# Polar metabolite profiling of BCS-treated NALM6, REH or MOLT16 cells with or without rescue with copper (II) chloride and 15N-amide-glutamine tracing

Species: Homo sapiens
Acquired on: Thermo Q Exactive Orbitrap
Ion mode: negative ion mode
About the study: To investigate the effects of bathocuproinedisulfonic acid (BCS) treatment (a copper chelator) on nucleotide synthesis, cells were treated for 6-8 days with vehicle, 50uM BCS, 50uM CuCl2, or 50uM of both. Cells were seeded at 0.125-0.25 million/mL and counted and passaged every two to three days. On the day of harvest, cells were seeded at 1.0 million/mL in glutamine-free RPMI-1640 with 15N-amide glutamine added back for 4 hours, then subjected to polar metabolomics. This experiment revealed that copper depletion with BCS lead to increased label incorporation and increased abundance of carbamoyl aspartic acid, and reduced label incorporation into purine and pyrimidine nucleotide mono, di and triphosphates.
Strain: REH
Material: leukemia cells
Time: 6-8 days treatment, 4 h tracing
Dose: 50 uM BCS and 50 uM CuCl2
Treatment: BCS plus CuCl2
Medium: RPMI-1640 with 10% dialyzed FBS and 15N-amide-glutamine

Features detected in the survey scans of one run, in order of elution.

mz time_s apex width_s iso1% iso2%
218.031 540 5.8e5 15 - -
76.970 540 5.4e5 15 - -
255.993 540 5.2e5 7 - -
145.010 540 4.8e5 7 - -
208.987 540 4.4e5 15 - -
106.997 540 2.7e5 15 - -
145.063 540 2.5e5 7 - -
96.978 540 2.3e5 15 - -
379.033 541 3.1e5 12 - -
435.079 541 1.7e6 9 - -
89.025 541 1.6e6 29 - -
391.033 541 1.2e6 18 - -
130.016 541 1.1e6 15 - -
363.038 541 8.9e5 15 - -
203.021 541 7.0e5 10 - -
409.044 541 5.9e5 12 24 -
88.988 541 5.8e5 15 - -
102.020 541 5.0e5 15 - -
401.058 541 4.7e5 9 - -
345.028 541 3.9e5 9 - -
346.056 541 3.9e5 6 - -
408.060 541 3.8e5 6 22 -
465.070 541 3.5e5 9 - -
148.035 541 3.4e5 15 - -
371.047 541 3.2e5 7 - -
276.073 541 3.0e5 6 - -
362.042 541 2.7e5 13 - -
169.063 541 2.5e5 7 - -
166.016 541 2.4e5 15 - -
172.959 541 2.2e5 13 - -
333.028 541 2.2e5 9 - -
281.471 541 2.0e5 6 - -
348.050 541 2.0e5 10 - -
407.064 541 2.0e5 9 - -
464.074 541 1.7e5 7 - -
383.048 542 1.6e6 7 10 -
445.044 542 2.6e5 5 - -
405.029 542 2.5e5 7 - -
280.068 542 1.9e5 16 - -
338.017 542 1.9e5 9 - -
